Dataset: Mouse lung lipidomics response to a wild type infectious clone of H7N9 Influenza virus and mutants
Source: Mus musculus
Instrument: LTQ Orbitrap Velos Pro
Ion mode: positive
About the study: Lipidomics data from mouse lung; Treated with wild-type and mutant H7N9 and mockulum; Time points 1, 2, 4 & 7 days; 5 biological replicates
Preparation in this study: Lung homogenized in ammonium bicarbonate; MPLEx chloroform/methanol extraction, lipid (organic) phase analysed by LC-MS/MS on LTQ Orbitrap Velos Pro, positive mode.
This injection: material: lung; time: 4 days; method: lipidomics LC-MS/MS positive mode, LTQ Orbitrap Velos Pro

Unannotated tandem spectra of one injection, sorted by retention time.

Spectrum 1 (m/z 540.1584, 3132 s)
# above 30% of base peak
507.1548 523.1512
# 5-30%
283.0677
# below 5%
281.0427 282.0620 284.0448 285.0263 506.2193

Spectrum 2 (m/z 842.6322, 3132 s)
# above 30% of base peak
184.0722
# 5-30%
95.0852 146.9810 305.9777 657.5718 659.5013 701.5466
# below 5%
104.1056 105.0680 109.0994 119.0843 121.0041 294.2968 365.4460 376.2827 423.4816 481.2291 529.4153 537.1591 558.0854 580.9595 583.9410 594.8390 677.2930 733.7241

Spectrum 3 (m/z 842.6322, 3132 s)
# above 30% of base peak
657.6757 784.7261
# 5-30%
655.6378 656.6539 701.6932 782.7841 783.6095
# below 5%
184.0757 659.6628 824.7762

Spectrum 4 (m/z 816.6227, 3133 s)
# above 30% of base peak
184.0065 631.5912 758.6354
# 5-30%
550.3486 630.6761 675.5786 732.6062 756.5863 757.5806 798.7083
# below 5%
577.5211 629.6378 755.9082 798.0597

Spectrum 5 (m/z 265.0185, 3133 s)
# above 30% of base peak
247.1851
# 5-30%
149.1833 159.1405 177.1693 189.1584 191.1162 193.0769 195.1346 205.1368 207.0566 219.2171 229.2695 248.1581
# below 5%
73.0072 109.0074 135.1710 137.1244 147.1124 153.0194 155.1201 156.0918 163.1084 165.1517 174.1693 179.0151 208.1319 223.1518 249.1819 255.0249

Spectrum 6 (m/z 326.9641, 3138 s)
# above 30% of base peak
326.9634
# 5-30%
98.9838
# below 5%
174.9909 311.9391

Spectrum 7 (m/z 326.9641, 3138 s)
# above 30% of base peak
250.9606
# 5-30%
174.9469 281.2942 308.3120 309.2992
# below 5%
251.7383 285.2009 310.3428

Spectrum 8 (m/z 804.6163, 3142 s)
# above 30% of base peak
663.6339 745.5298
# 5-30%
184.0278 605.6158 619.6625 621.5632 746.6299 786.6202
# below 5%
681.6143 761.5396

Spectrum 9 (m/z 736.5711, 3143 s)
# above 30% of base peak
184.0724
# 5-30%
185.0760 186.0767
# below 5%
124.9993

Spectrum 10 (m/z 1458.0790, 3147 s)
# above 30% of base peak
692.6793 706.7910 721.7024 722.7216 723.9000 734.6863 735.8379 736.7446 737.6636 738.9257 766.6660 949.6632
# 5-30%
690.7395 717.9494 720.5854 724.8087 743.1974 749.8014 751.7544 763.9680 768.8367 780.7426 782.7158 797.8677 809.1305 849.7136 859.6245 906.7571 1112.4399 1399.1342
# below 5%
357.0549

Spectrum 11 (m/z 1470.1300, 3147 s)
# above 30% of base peak
734.6599 735.6548 736.6462
# 5-30%
748.6802 749.6846 750.6707 918.7296 1411.2208
# below 5%
917.6769 919.6990

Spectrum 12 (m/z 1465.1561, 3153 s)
# above 30% of base peak
731.6876 734.6533 917.7085
# 5-30%
748.6823
# below 5%
713.7507 745.7128 914.8525

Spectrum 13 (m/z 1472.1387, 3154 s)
# above 30% of base peak
184.0722
# 5-30%
185.0758 186.0766
# below 5%
124.9991

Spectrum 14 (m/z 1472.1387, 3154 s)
# above 30% of base peak
735.6719 736.6338 737.6439 738.6407
# 5-30%
734.6399 749.6898 750.6564 751.7150 752.6575 920.7244 1413.2144
# below 5%
748.6373 918.7876 919.7273 921.8070

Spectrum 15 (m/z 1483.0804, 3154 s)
# above 30% of base peak
734.6973 735.6964 736.5970 746.7207 747.6906 748.6910 749.6107
# 5-30%
737.6727 750.6750 760.6392 761.6783 762.6982 766.5577 767.6926 831.2999 917.8306 919.8090 932.8461 1423.1959
# below 5%
690.6390 716.5165 751.6530 791.9237 820.8318 822.6835 834.0579 860.8854 861.7366 918.6675 930.5944 931.8228 1004.0109 1231.0320 1424.0391

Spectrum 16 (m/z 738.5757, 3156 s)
# above 30% of base peak
184.0723 185.0759 186.0766
# 5-30%
187.0800
# below 5%
124.9992

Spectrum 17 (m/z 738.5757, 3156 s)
# above 30% of base peak
184.0329 185.0111 186.0246
# 5-30%
187.0223 679.6278
# below 5%
187.9816

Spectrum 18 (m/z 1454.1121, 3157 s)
# above 30% of base peak
720.6361 721.6447 734.6334 735.6766
# 5-30%
718.6627 719.7212 736.6656 748.6415 749.7395 903.6350 904.7965 918.7775 1396.1580
# below 5%
737.6165 917.6345 919.7964

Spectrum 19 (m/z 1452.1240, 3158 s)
# above 30% of base peak
718.6733 734.6440
# 5-30%
717.7472 732.6786 735.6599 736.6414 748.6790 917.8304 1393.2511
# below 5%
716.6689 719.7512 901.8174

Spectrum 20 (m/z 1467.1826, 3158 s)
# above 30% of base peak
732.7301 733.7104 734.5974 735.7496 736.7327 918.7297
# 5-30%
731.8751 737.5947 748.2589 749.8770 750.7412 900.7557 917.9089 919.7618 1407.5695
# below 5%
818.6526 860.7095 915.7783 1408.4332

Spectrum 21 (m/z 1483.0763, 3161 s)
# above 30% of base peak
734.7585 735.6565 736.6471 749.6561 750.6437 751.6521
# 5-30%
692.6454 717.6019 718.7029 737.7841 748.6466 752.2673 765.7040 766.9146 767.9362 768.6864 769.7684 819.7623 838.8033 859.0066 917.8953 933.8208 934.8619 1118.5894 1231.2394 1425.6761 1426.3264 1467.4264
# below 5%
496.3422 567.5516 732.6094 733.7078 743.7339 746.7390 763.9601 809.6719

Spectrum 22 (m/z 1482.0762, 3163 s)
# above 30% of base peak
734.7266 735.6660 736.6418 746.6904 747.6346 748.6218
# 5-30%
749.7415 750.6804 761.6508 762.7095 918.7736 931.7954 1115.0842 1423.2129
# below 5%
478.4485 760.6772 872.6174 917.6149 919.7327 929.7203 930.7444 1114.3656 1206.3665 1230.2539

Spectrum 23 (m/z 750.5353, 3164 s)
# above 30% of base peak
364.2706 387.3075 390.2849 609.5729 732.6064
# 5-30%
184.0456 198.1192 361.2894 365.2423 690.5513 691.5610
# below 5%
266.2703 366.2587 386.3425 566.5211

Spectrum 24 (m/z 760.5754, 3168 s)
# above 30% of base peak
184.0173 701.5723
# 5-30%
184.9718 186.0649 700.6628
# below 5%
281.0851 283.0238 429.1956 503.2651 504.3030 505.2066 577.6492

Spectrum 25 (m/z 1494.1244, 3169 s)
# above 30% of base peak
734.6259 735.6539 736.6487 758.6377 759.6470 760.6372
# 5-30%
748.6860 749.6934 750.7196 757.7555 773.6912 774.7272 943.7421 1435.2897
# below 5%
574.6031 756.6371 772.6692 820.7273 917.8373 918.7747 942.8729 1127.2435 1434.4875

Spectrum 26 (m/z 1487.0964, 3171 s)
# above 30% of base peak
753.8173 756.7339 1120.4685
# 5-30%
570.6585 625.4258 694.7446 697.7758 735.6908 736.6744 748.7328 1122.0768
# below 5%
494.5464 718.9638 733.4022 750.5929 752.4184 766.7316 920.8151 935.8326 939.7290 1113.4132

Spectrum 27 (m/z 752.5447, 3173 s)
# above 30% of base peak
362.2986 364.2721 365.3387 366.2961 388.3033 389.3616 390.3686 391.2744 392.3829 611.5809 734.6266
# 5-30%
184.0891 185.1429 361.3029 363.3101 387.3493 478.5454 569.6357 624.0613 692.6639 693.6816 709.6921 722.6514
# below 5%
198.1602 410.1280 424.4359 438.2899 476.8590 568.5793 583.6985 594.7220 628.6341 640.4402 654.9341 730.6781 736.0031

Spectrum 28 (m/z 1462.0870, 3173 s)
# above 30% of base peak
728.5530 731.5825 732.6478 734.6477 756.5729 914.8712
# 5-30%
545.6134 669.4739 670.7083 697.8462 713.7119 718.8563 720.6162 727.6752 730.4860 746.6847 757.6021 758.7862 759.5731 795.8040 816.7983 915.7386 917.7374 1403.2775 1444.2349
# below 5%
573.5475 784.8375 1276.0846

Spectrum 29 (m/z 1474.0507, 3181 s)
# above 30% of base peak
184.0719
# 5-30%
100.0299 124.9991 182.8243 185.0757 186.0763 187.0812 466.3300 511.3683 552.4885 754.0229 825.8732 1102.9885 1105.0991 1185.1271 1243.9941 1297.3197 1409.6262
# below 5%
331.0922

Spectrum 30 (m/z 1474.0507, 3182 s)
# above 30% of base peak
735.7281 736.6799 737.7708 738.7081 739.6986 740.7363
# 5-30%
485.4869 681.5422 682.6537 741.7660 744.6044 750.7281 751.7344 752.7932 753.7528 754.9914 756.8130 757.7303 920.7465 921.6305 924.7430 1416.2533
# below 5%
498.4020 553.5262 558.6006 734.5734 749.9603 769.7031 830.6700 863.4500 918.6849 928.0150 992.5322 1233.4020 1412.6716 1415.2068

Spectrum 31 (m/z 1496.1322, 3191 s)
# above 30% of base peak
734.6039 735.6383 736.6622 760.6655 761.6825 762.6451
# 5-30%
748.7966 749.7514 750.7278 774.7142 775.6915 776.7081 918.7123 944.7937 945.8339 1129.2562 1437.3167
# below 5%
759.9780 917.8583 919.7727 943.8120

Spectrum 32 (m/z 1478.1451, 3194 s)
# above 30% of base peak
734.6210 744.5973
# 5-30%
748.6532 758.7281 917.7284
# below 5%
735.5398 745.5323 927.7875 1419.2272

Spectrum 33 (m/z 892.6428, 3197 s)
# above 30% of base peak
707.7616 833.6711 834.6953 874.8378
# 5-30%
310.9332 319.3452 385.2834 456.3118 490.3881 568.6378 585.2208 608.5647 636.3907 651.4856 652.4659 653.5966 674.4292 706.9225 708.7614 709.4589 734.6986 735.7727 736.7175 740.5001 748.6172 749.5911 750.7657 756.7513 771.6888 797.5165 799.5377 805.5074 808.6713 836.7699 860.6434 875.6898

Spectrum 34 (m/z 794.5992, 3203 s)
# above 30% of base peak
184.0007 653.5997
# 5-30%
651.6678 652.6272
# below 5%
508.3965 736.7833

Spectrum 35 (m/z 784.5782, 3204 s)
# above 30% of base peak
184.0577 724.6196 725.5736
# 5-30%
600.6021 601.5970 723.8082
# below 5%
185.0390 599.6000

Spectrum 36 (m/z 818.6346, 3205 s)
# above 30% of base peak
184.0502 633.6473 677.6605 758.6138 759.6263 760.6731
# 5-30%
478.4338
# below 5%
184.8082 479.4333 561.6035 562.4180 632.9204 634.6246 635.7565 676.7360 757.6483 761.6112 800.2089 800.9237

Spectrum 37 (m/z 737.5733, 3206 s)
# above 30% of base peak
184.0724 185.0760
# 5-30%
186.0768
# below 5%
124.9992 187.0803

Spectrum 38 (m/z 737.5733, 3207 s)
# above 30% of base peak
184.0136 184.9692 185.9884
# 5-30%
187.0055

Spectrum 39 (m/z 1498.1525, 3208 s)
# above 30% of base peak
735.6576 736.6544 737.6184 761.6822 762.6792 763.7081
# 5-30%
734.6256 738.6047 749.7590 750.6681 751.6707 760.6467 764.7139 775.6946 776.6108 777.7001 919.7524 945.7183 946.6962 1130.6078 1439.2760
# below 5%
748.7184 752.6781 774.7001 778.7861 918.8065 920.7430 944.8635 1438.5327

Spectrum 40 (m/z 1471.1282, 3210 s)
# above 30% of base peak
734.6210 735.6384 736.6484 737.6396
# 5-30%
748.6239 749.6628 750.6667 751.7193 919.7117 1412.1294
# below 5%
918.7413 920.7195
